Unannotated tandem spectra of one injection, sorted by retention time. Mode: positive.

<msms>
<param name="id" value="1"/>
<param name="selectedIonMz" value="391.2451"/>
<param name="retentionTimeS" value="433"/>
<x>109.0988 121.0984 127.0549 149.0185 175.1478 177.0067 189.1640 201.1451 237.1308 253.0489 274.1067 339.2095 343.1753 347.2017 347.7044 348.7068 358.7206 359.2021 384.7486 389.2362 389.2717 391.2425</x>
<int>10 6 6 6 6 11 7 6 10 9 6 7 6 11 16 9 19 14 6 7 8 100</int>
</msms>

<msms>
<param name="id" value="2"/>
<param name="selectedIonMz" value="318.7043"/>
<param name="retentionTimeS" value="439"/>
<x>149.1306 199.1186 206.1345 248.1568 258.1379 266.1807 283.1571 287.6944 294.1680 295.1662 295.6812 298.1934 304.6929 306.1739 306.6714 307.1981 307.6967 308.1994 309.1889 315.1926 316.2048 316.7034</x>
<int>11 11 13 17 13 19 13 11 11 35 11 17 27 36 20 100 40 32 13 25 22 16</int>
</msms>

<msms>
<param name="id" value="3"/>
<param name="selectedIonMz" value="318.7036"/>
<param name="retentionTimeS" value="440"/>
<x>85.0332 123.1156 176.1466 185.0489 199.8659 241.1533 245.1961 257.1651 273.0157 283.1555 286.6841 289.1418 292.1725 295.1620 298.7315 305.1850 306.1817 307.1942 307.6962 309.2115 315.1985 316.1963</x>
<int>21 45 21 17 19 21 23 18 18 17 25 31 18 56 21 20 28 100 41 27 24 31</int>
</msms>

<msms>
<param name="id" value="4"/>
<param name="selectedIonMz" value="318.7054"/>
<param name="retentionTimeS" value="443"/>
<x>81.0708 97.9901 124.1047 148.1230 158.0991 171.0688 201.1606 261.2324 264.1481 283.1593 295.1654 295.6913 297.1667 298.1433 303.6909 306.1906 307.1455 307.1974 307.7022 308.1957 316.2093 317.1826</x>
<int>48 40 20 24 24 21 26 20 25 30 72 37 27 25 28 22 22 100 67 27 48 21</int>
</msms>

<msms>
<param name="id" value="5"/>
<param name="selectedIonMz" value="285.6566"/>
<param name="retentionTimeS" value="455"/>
<x>104.1093 112.9931 124.1267 130.9999 154.9385 172.9546 184.0711 187.1664 192.9563 198.9682 202.0152 216.9790 228.9756 231.1298 240.1077 241.7243 252.1549 254.9958 255.7255 263.1607 268.2982 277.1516</x>
<int>100 73 53 34 89 80 78 58 61 41 36 52 39 36 39 41 53 47 47 38 83 48</int>
</msms>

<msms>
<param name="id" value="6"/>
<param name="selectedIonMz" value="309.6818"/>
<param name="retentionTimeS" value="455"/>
<x>85.1027 123.1154 180.9572 184.0728 194.0943 256.1234 257.1512 262.7419 266.1511 275.1512 276.8533 276.8809 277.1533 278.1609 281.0986 286.1555 290.1580 298.1787 299.1925 300.6892 307.1812 308.0996</x>
<int>12 19 26 26 12 12 53 15 100 21 17 14 49 31 13 32 17 20 15 13 17 16</int>
</msms>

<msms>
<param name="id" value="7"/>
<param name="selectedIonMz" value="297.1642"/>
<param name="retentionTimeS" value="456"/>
<x>81.0723 86.0624 95.0888 109.1043 118.9232 123.1174 166.0665 184.0715 212.1292 219.1248 228.9873 235.0621 239.2368 252.1526 254.2998 257.1456 266.1480 270.2874 271.1598 276.1382 278.1537 286.1551</x>
<int>71 34 33 36 54 62 34 100 32 34 32 36 69 36 52 35 32 61 31 48 46 31</int>
</msms>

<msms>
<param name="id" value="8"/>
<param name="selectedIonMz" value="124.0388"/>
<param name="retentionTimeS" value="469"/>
<x>80.0486 124.0386</x>
<int>4 100</int>
</msms>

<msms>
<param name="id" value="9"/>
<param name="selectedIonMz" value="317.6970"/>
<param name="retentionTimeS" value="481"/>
<x>95.0845 121.0987 123.0858 182.9945 193.1582 203.1257 227.1339 229.1375 232.1478 265.1609 294.6839 295.1825 296.0847 297.1864 303.6871 304.1899 306.1895 306.6898 307.1018 312.1492 315.1956 315.6964</x>
<int>23 17 12 13 13 13 14 13 12 24 32 33 14 21 49 20 100 51 15 12 56 34</int>
</msms>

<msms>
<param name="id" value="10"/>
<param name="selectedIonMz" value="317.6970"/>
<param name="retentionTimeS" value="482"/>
<x>109.1081 133.1009 144.0603 181.0927 185.1315 190.0462 223.1350 226.1316 247.1469 256.1557 265.1704 270.9945 298.3701 299.6870 303.6840 304.1912 306.1882 306.6911 307.1916 307.2268 315.1937 315.6950</x>
<int>14 14 13 13 15 12 15 15 18 17 15 12 14 12 41 19 92 69 22 13 52 100</int>
</msms>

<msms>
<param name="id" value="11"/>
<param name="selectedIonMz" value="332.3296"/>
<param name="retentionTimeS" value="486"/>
<x>119.0865 212.0666 212.2340 213.1242 220.1073 237.1455 239.2344 246.1350 248.1587 258.1314 261.1164 261.7148 288.9161 298.6953 307.1932 310.1464 313.3271 319.2073 330.2416 330.3331 330.7032 332.3268</x>
<int>100 17 24 15 16 14 16 14 13 15 15 15 20 15 32 13 13 13 22 20 14 83</int>
</msms>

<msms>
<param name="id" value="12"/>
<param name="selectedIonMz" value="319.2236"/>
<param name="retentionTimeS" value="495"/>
<x>109.0967 129.0713 130.0076 133.1092 141.1279 163.0622 166.0211 172.9498 175.1460 177.1111 177.1636 226.1273 256.1568 272.1467 274.1355 275.1939 276.7288 288.1581 299.6869 304.1964 317.2028 319.2218</x>
<int>7 7 8 8 7 10 8 9 14 7 8 7 8 7 8 9 8 8 10 7 8 100</int>
</msms>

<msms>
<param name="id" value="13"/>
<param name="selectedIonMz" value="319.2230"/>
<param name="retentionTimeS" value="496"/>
<x>91.0520 121.1018 139.0180 156.0337 189.0707 208.0161 220.1275 234.1488 247.1491 265.1703 269.0293 273.1276 273.1689 274.1487 275.1722 291.0968 298.1579 306.2069 307.1620 317.1366 317.6635 319.2224</x>
<int>9 10 14 11 15 14 12 11 11 11 13 14 10 12 25 11 10 10 16 15 14 100</int>
</msms>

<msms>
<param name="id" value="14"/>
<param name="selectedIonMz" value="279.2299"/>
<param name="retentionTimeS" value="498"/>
<x>81.0708 93.0729 95.0869 105.0717 119.0777 125.0942 145.1027 150.0239 167.1375 177.1633 180.1082 191.0315 203.0589 223.0963 229.1944 237.1548 239.1302 240.0969 260.0876 267.1653 275.1730 279.2276</x>
<int>14 7 14 8 8 8 8 7 10 9 12 8 8 10 9 10 9 8 8 12 15 100</int>
</msms>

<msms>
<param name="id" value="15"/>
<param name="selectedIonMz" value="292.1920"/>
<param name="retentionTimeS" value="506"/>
<x>119.0880 125.0917 133.1010 149.9844 153.0799 155.9884 172.0266 172.9430 175.1410 181.0949 187.1495 213.1599 215.1386 215.1746 239.0385 251.0600 256.9390 260.1685 263.0227 289.6895 289.7635 292.1926</x>
<int>9 10 16 12 9 11 13 14 9 13 21 10 11 9 11 9 10 19 11 15 11 100</int>
</msms>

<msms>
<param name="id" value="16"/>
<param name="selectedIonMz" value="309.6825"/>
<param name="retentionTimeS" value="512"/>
<x>81.0713 121.1036 154.9898 186.0155 189.1677 193.0788 225.1154 226.1495 235.1522 238.0952 239.1395 240.1621 241.1489 249.1628 251.7529 257.1490 266.1537 269.1543 278.1628 292.2668 299.2012 299.7107</x>
<int>14 10 10 11 11 10 14 12 13 10 13 24 11 13 10 24 26 21 28 100 44 17</int>
</msms>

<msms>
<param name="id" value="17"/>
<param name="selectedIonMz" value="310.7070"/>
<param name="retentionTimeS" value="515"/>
<x>97.9892 116.0038 123.1205 135.1159 147.1181 173.1331 177.1615 209.1022 231.1553 240.1633 249.1672 257.1420 264.2671 266.1525 287.6927 292.2630 296.6958 299.1999 299.7016 300.2030 308.2035 308.7033</x>
<int>10 13 11 15 11 12 9 8 35 64 25 8 14 25 11 48 22 100 92 21 26 16</int>
</msms>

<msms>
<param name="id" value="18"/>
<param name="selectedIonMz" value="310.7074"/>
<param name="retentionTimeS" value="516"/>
<x>93.0745 109.0986 135.1154 139.0199 139.1126 229.1196 231.1062 231.1584 240.1624 241.1673 249.1667 257.1477 266.1542 269.1500 287.6825 292.2632 299.2006 299.7005 300.2055 308.2032 308.7028 309.1317</x>
<int>12 14 13 12 13 13 13 37 83 18 22 23 27 20 23 68 100 88 21 60 23 22</int>
</msms>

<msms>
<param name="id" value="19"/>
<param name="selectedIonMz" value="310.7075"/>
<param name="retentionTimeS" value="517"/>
<x>81.0688 97.9905 135.1135 146.0932 149.1345 229.1137 231.1572 240.1619 249.1682 266.1553 275.1561 278.1538 288.1939 292.2655 296.6998 297.1795 297.1969 299.1968 299.6989 300.2046 308.2029 308.7102</x>
<int>7 6 8 7 6 6 21 34 18 13 9 7 16 28 16 6 8 100 50 6 32 15</int>
</msms>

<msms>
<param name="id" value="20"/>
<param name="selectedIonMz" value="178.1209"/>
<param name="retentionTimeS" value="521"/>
<x>86.9753 93.0446 95.0850 118.0547 132.0073 136.0888 178.1202</x>
<int>6 5 14 8 10 8 100</int>
</msms>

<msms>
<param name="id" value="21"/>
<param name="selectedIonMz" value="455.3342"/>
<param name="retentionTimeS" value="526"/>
<x>97.0692 115.0344 128.1046 137.1323 146.0507 167.0661 217.1612 219.1728 273.2176 325.2150 373.2302 381.6933 397.3101 407.2155 407.3364 408.2809 413.3034 437.3388 439.3167 453.2216 453.3406 455.3342</x>
<int>5 9 6 4 4 4 4 4 4 6 5 4 4 5 4 4 6 6 4 5 5 100</int>
</msms>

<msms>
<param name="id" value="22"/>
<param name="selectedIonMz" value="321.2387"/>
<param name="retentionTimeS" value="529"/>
<x>85.0965 176.0971 179.1542 185.1109 193.0308 203.1163 203.1851 213.1649 224.1897 235.2115 237.1576 240.1489 259.1661 282.1465 289.1410 300.1927 303.2285 308.1967 308.6977 311.3611 317.1892 321.2375</x>
<int>9 5 5 6 5 7 5 9 6 6 6 6 8 5 6 6 6 6 7 6 18 100</int>
</msms>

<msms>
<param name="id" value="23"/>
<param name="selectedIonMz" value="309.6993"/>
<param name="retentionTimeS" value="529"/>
<x>97.9911 131.0869 139.0199 157.0307 199.1063 201.1605 230.1505 239.1523 248.1559 249.1613 257.1678 258.1738 266.1693 287.1830 295.6894 296.1889 296.6889 298.1929 298.6932 299.1949 307.1915 307.6903</x>
<int>15 12 16 9 9 9 29 24 15 13 12 12 22 11 32 15 10 100 57 39 33 26</int>
</msms>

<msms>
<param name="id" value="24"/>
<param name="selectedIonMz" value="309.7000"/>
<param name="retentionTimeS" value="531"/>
<x>97.9906 123.0117 136.1224 139.1126 173.1283 190.1125 199.1468 203.1760 230.1499 239.1563 248.1583 257.1664 266.1700 284.1867 287.6860 295.6871 298.1923 298.6937 299.1915 299.7017 307.1969 307.7024</x>
<int>7 6 6 5 10 6 7 5 15 27 36 8 11 5 8 7 100 48 8 6 22 15</int>
</msms>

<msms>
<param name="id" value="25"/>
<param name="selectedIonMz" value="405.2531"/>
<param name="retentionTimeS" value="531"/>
<x>123.0458 149.0601 173.0831 188.1045 203.1185 204.1213 216.1376 228.1381 304.1311 332.1622 333.1577 334.1591 347.1771 348.1769 349.1900 350.1950 359.1811 387.2834 388.2211 389.2257 403.2436 405.2532</x>
<int>5 5 4 18 16 5 6 5 4 10 15 5 8 4 41 8 4 9 4 5 9 100</int>
</msms>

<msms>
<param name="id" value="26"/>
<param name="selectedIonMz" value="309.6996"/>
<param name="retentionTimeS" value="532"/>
<x>95.0842 97.9919 131.0857 133.1012 173.1357 211.1405 230.1526 233.1376 239.1566 240.1618 248.1602 257.1622 287.1895 295.6920 298.1914 298.6931 299.1940 299.8356 304.6859 307.1974 307.6983 308.1979</x>
<int>9 19 10 12 11 6 19 11 18 12 17 19 12 23 100 64 27 6 7 49 24 6</int>
</msms>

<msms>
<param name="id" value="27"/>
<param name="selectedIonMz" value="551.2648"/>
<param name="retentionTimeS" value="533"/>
<x>108.0949 184.0730 303.1618 344.2173 407.2221 408.2317 421.1941 421.2423 423.2516 435.2225 436.2279 449.2245 451.2516 452.2593 463.2184 495.2756 509.2421 523.2739 524.2786 548.3041 549.3430 551.2633</x>
<int>2 3 2 1 3 2 3 2 3 4 5 1 5 1 3 3 1 13 4 3 2 100</int>
</msms>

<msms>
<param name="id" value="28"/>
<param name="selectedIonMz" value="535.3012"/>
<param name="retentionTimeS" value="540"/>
<x>104.0519 157.0588 165.0663 176.9902 184.0728 194.9998 208.0103 217.2000 269.0319 282.2800 313.2804 337.2042 341.3032 342.3134 355.2262 361.2778 374.2588 430.2631 462.2573 533.3161 533.3742 535.2997</x>
<int>3 3 3 5 13 13 4 4 7 5 4 4 4 4 4 4 4 3 5 5 6 100</int>
</msms>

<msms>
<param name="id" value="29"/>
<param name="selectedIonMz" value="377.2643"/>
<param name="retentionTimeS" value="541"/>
<x>93.0686 95.0844 121.1040 149.0093 153.0039 163.0628 167.0860 200.8860 219.0604 220.1102 264.2428 270.1433 275.0703 294.1133 337.2054 338.2069 357.2847 374.2528 374.7598 375.2581 375.3109 377.2641</x>
<int>1 2 1 3 1 1 1 1 1 1 1 1 1 1 6 1 1 1 11 8 2 100</int>
</msms>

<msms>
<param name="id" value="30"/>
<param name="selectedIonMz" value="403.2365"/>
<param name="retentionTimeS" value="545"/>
<x>145.0895 173.0800 174.0892 176.1073 186.0903 187.0975 188.1050 189.1095 202.1228 213.1136 214.1180 216.1378 228.1355 333.1575 345.1591 347.1762 373.1907 374.1974 387.2116 388.2136 401.2654 403.2366</x>
<int>2 3 8 3 2 3 19 2 10 4 1 2 17 2 4 5 15 2 2 6 3 100</int>
</msms>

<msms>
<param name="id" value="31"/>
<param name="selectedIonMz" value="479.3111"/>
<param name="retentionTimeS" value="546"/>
<x>107.0882 136.0621 147.1164 173.0329 189.1667 300.2103 308.3314 309.3328 339.2965 367.1922 381.3167 395.2594 421.3399 422.3498 439.3555 440.3365 461.3546 462.3215 476.3156 476.3777 477.3295 479.3129</x>
<int>2 3 3 3 3 3 4 2 3 3 4 9 6 3 17 3 2 2 3 3 7 100</int>
</msms>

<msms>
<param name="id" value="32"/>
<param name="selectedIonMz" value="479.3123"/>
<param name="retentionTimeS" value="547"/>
<x>105.9102 128.0135 135.1200 219.1794 229.0927 236.1482 243.1761 245.1891 283.1554 308.3295 309.3384 333.2245 335.9231 337.2914 380.2056 439.3498 441.3643 444.2934 476.4777 477.2078 477.3369 479.3131</x>
<int>2 2 2 2 3 2 3 3 3 7 4 2 3 3 2 12 2 3 2 2 6 100</int>
</msms>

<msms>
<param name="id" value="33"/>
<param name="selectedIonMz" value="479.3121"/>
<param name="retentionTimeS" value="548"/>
<x>93.0756 118.0856 123.1169 126.0173 151.1129 162.0235 183.0413 229.0432 239.1430 308.3350 337.2063 340.7427 411.2821 431.1984 433.1346 437.3212 439.3571 441.3860 476.3012 476.4113 477.3326 479.3118</x>
<int>3 3 5 5 3 4 3 3 3 4 4 3 4 3 3 4 9 3 3 3 7 100</int>
</msms>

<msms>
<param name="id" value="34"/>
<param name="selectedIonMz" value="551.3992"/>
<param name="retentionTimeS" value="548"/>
<x>131.0018 131.0693 149.0123 197.1182 206.1220 319.1917 337.2074 338.2075 374.2580 374.7589 375.2621 537.0050 551.3953</x>
<int>7 5 6 9 6 5 20 6 100 19 12 4 13</int>
</msms>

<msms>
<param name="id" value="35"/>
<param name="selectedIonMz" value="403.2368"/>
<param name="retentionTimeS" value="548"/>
<x>173.0827 174.0916 187.0993 188.1043 189.1117 198.0939 202.1211 203.1228 213.1170 216.1367 228.1370 229.1427 344.1469 345.1554 347.1733 359.1742 373.1883 374.2030 387.2096 388.2137 401.2674 403.2369</x>
<int>4 5 3 18 3 4 7 4 5 5 16 3 3 4 4 3 16 7 3 10 11 100</int>
</msms>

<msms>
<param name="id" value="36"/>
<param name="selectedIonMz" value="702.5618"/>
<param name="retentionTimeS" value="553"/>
<x>184.0728 348.2853 349.2869 377.2243 377.2647 378.2654</x>
<int>12 100 21 4 63 8</int>
</msms>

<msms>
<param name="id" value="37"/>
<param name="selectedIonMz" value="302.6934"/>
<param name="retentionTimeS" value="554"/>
<x>82.9846 113.0619 123.1163 127.0542 131.1322 135.0978 161.0973 165.0699 167.0951 227.0018 241.1543 243.2029 250.1591 264.1288 268.1632 280.1715 288.6813 289.1830 291.1864 291.6853 300.1857 300.6891</x>
<int>11 21 12 12 14 15 12 15 12 13 11 11 11 14 17 12 53 17 25 54 100 31</int>
</msms>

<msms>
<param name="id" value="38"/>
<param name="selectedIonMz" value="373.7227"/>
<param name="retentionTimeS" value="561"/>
<x>81.0701 109.1016 111.0561 121.1004 127.0372 131.0012 132.0868 133.0864 147.0809 149.0111 158.9959 161.1338 173.1320 187.1270 195.1079 197.1149 219.0150 239.2313 244.9059 245.2222 337.2053 355.2135</x>
<int>57 45 38 49 43 80 39 41 41 58 51 62 41 39 43 43 95 47 38 51 100 42</int>
</msms>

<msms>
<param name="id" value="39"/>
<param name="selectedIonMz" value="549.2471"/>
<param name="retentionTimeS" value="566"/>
<x>155.0142 159.1172 166.0661 184.0395 184.0712 385.2669 391.1808 405.2142 405.3438 415.2837 419.2162 433.2036 434.2120 447.2246 461.2022 475.2063 477.2070 521.2440 522.2535 547.3038 547.4147 549.2449</x>
<int>5 5 6 6 11 5 5 5 9 5 6 14 10 8 9 7 5 7 7 8 5 100</int>
</msms>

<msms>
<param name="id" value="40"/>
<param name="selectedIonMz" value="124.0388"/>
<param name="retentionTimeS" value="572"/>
<x>80.0494 124.0382</x>
<int>7 100</int>
</msms>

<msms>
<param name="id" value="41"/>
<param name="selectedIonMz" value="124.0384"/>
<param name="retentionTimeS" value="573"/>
<x>107.0588 124.0393</x>
<int>6 100</int>
</msms>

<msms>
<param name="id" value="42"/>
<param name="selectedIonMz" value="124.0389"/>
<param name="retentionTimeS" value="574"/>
<x>78.0365 81.0699 124.0375</x>
<int>6 5 100</int>
</msms>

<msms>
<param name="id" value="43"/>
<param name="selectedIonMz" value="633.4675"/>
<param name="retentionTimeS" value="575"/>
<x>86.0973 189.0066 222.1796 245.0846 294.2067 335.2217 337.2309 349.2721 353.2224 359.2437 364.2332 395.2794 405.2834 413.3102 439.3284 444.2509 458.3290 497.7861 551.2562 581.0341 606.3707 633.4676</x>
<int>4 3 2 2 3 4 9 2 3 2 2 3 2 2 2 3 2 2 4 4 2 100</int>
</msms>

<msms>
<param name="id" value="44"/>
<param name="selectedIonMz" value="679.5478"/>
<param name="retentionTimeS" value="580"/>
<x>349.2686 350.2701 350.7584 351.2785 353.2641 354.2685 513.4027 677.4853</x>
<int>100 25 6 6 99 15 5 6</int>
</msms>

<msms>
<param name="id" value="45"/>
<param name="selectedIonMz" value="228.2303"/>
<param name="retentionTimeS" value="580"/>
<x>84.0803 86.9760 95.0858 102.9690 149.0102 167.0186 186.9480 186.9788 196.0472 228.2285</x>
<int>11 4 7 4 3 9 4 6 8 100</int>
</msms>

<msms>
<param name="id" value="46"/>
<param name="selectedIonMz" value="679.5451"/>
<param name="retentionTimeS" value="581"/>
<x>349.2069 349.2682 350.2714 351.2835 353.2625 354.2657 515.3984 537.4811 677.4903</x>
<int>4 81 21 6 100 12 4 8 14</int>
</msms>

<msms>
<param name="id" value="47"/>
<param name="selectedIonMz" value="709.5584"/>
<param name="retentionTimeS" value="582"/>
<x>349.2669 350.2745 353.2656 354.2677 355.2675 363.2628 363.7680 379.2798 380.2839 528.4054 541.9155</x>
<int>10 5 100 22 4 6 5 83 20 5 4</int>
</msms>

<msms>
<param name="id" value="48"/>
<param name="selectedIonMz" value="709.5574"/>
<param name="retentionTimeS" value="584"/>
<x>349.2653 353.2644 354.2674 363.2665 379.2817 380.2815</x>
<int>6 100 27 4 83 21</int>
</msms>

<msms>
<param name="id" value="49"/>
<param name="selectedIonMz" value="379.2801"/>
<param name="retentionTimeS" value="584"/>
<x>98.1050 109.1030 147.0761 150.1355 151.0692 155.0092 179.1401 193.1436 205.0497 221.1222 223.0492 340.2207 357.2374 361.2624 364.1942 373.9772 375.2386 376.2850 376.7731 376.8374 377.2627 379.2795</x>
<int>1 2 1 2 1 2 2 1 1 1 2 2 1 1 1 1 1 1 13 2 7 100</int>
</msms>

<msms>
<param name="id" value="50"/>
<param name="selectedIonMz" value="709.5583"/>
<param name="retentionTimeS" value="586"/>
<x>349.2681 353.2646 354.2665 379.2800 380.2834</x>
<int>6 100 22 88 16</int>
</msms>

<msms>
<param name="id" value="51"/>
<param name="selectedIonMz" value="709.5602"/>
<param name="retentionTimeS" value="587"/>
<x>349.2691 353.2650 354.2664 377.2620 379.2798 380.2838 381.2829</x>
<int>7 100 20 4 90 27 5</int>
</msms>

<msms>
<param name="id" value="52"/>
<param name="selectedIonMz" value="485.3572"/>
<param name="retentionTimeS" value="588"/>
<x>116.0368 162.0894 188.0724 189.0954 207.1702 227.1024 229.1145 291.2195 313.2695 321.2748 322.2744 334.2810 354.1801 417.2413 424.1842 449.2889 451.2985 460.3296 468.3469 482.3687 483.3706 485.3589</x>
<int>3 4 3 3 3 3 3 4 4 23 3 4 4 4 3 6 4 4 4 13 42 100</int>
</msms>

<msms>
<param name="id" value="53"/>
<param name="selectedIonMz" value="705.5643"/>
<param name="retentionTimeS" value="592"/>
<x>349.2697 350.2731 353.2657 379.2802 380.2832</x>
<int>100 21 6 27 4</int>
</msms>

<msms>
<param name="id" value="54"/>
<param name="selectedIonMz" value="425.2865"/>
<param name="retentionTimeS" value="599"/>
<x>133.0997 135.1152 147.1150 149.1322 155.0100 161.1304 163.1466 175.1483 177.1627 183.0415 189.1624 193.1582 201.1617 203.1781 207.1750 215.1771 219.1743 233.1902 391.3340 409.3442 410.3471 425.2863</x>
<int>1 1 1 1 1 1 1 1 1 2 2 1 2 1 1 2 1 1 1 6 1 100</int>
</msms>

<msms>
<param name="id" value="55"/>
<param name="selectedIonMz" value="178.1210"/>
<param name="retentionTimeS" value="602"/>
<x>97.1023 119.0480 143.9729 178.1193</x>
<int>5 13 4 100</int>
</msms>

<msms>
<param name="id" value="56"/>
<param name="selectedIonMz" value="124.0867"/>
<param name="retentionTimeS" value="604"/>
<x>123.0589 123.0902 123.9799 124.0390 124.0642 124.0850</x>
<int>6 17 10 52 6 100</int>
</msms>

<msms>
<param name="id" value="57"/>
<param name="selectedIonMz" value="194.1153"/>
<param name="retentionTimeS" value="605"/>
<x>135.0452 137.0501 149.0070 152.0702 166.9814 176.1102 177.0769 194.1132</x>
<int>26 8 10 11 8 6 13 100</int>
</msms>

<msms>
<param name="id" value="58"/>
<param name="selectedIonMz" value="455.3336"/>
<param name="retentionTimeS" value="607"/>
<x>86.1006 107.0865 123.1143 125.0951 139.1150 171.1138 172.1771 175.1459 183.1057 200.9191 207.0241 232.1199 249.1721 250.1485 310.1566 345.1807 367.1844 377.3177 420.7645 452.3525 453.3337 455.3323</x>
<int>3 4 3 5 4 3 4 4 3 4 4 6 4 3 7 3 3 3 4 4 4 100</int>
</msms>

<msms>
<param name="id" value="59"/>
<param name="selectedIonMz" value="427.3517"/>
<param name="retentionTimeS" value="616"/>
<x>139.9875 141.9823 147.1019 163.1513 165.0898 177.0850 183.0444 189.1636 217.1622 243.2205 260.9960 287.2026 313.2590 368.1339 378.1271 384.1388 391.3222 394.1626 409.3370 425.2870 425.3874 427.3535</x>
<int>28 16 15 31 81 18 15 50 30 16 24 15 26 48 15 22 20 15 27 56 17 100</int>
</msms>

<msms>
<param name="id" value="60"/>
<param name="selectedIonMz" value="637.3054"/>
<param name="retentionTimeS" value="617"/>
<x>147.1174 175.0152 239.0456 337.0231 338.0293 393.0848 469.1231 525.1802 526.1799 581.2424 582.2443 583.2482 637.3057</x>
<int>4 2 2 13 2 8 2 9 3 38 8 2 100</int>
</msms>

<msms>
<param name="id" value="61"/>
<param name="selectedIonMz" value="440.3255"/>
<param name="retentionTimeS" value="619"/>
<x>95.0507 107.0865 115.0433 118.0894 129.0903 147.1261 160.0933 176.0462 216.1093 229.1504 230.1167 274.1252 283.2677 288.1713 319.1921 329.7449 356.9036 392.3895 393.2358 395.2272 433.1011 440.3252</x>
<int>4 4 4 5 5 7 5 9 4 6 4 4 4 4 4 5 6 4 5 6 4 100</int>
</msms>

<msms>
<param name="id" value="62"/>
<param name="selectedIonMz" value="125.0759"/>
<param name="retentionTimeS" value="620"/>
<x>107.9636 115.9635 122.0357 125.0761</x>
<int>17 25 32 100</int>
</msms>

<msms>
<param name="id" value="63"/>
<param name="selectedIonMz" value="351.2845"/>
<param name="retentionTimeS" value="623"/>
<x>112.9920 123.0814 143.9622 149.0900 155.0890 163.1941 179.1407 180.1437 181.1169 184.0662 237.0983 248.0079 255.1341 263.2000 267.0641 302.9534 313.2045 314.2905 331.3036 349.2703 349.3460 351.2857</x>
<int>1 1 1 1 1 1 4 1 1 1 1 2 1 1 1 1 1 1 1 15 1 100</int>
</msms>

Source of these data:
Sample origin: Mus musculus
MS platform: maXis
Study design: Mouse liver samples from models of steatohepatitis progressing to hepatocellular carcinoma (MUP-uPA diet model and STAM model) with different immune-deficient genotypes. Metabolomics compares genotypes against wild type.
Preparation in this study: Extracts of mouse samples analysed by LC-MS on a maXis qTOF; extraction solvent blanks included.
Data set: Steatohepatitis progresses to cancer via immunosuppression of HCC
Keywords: HCC, NAFLD, NASH
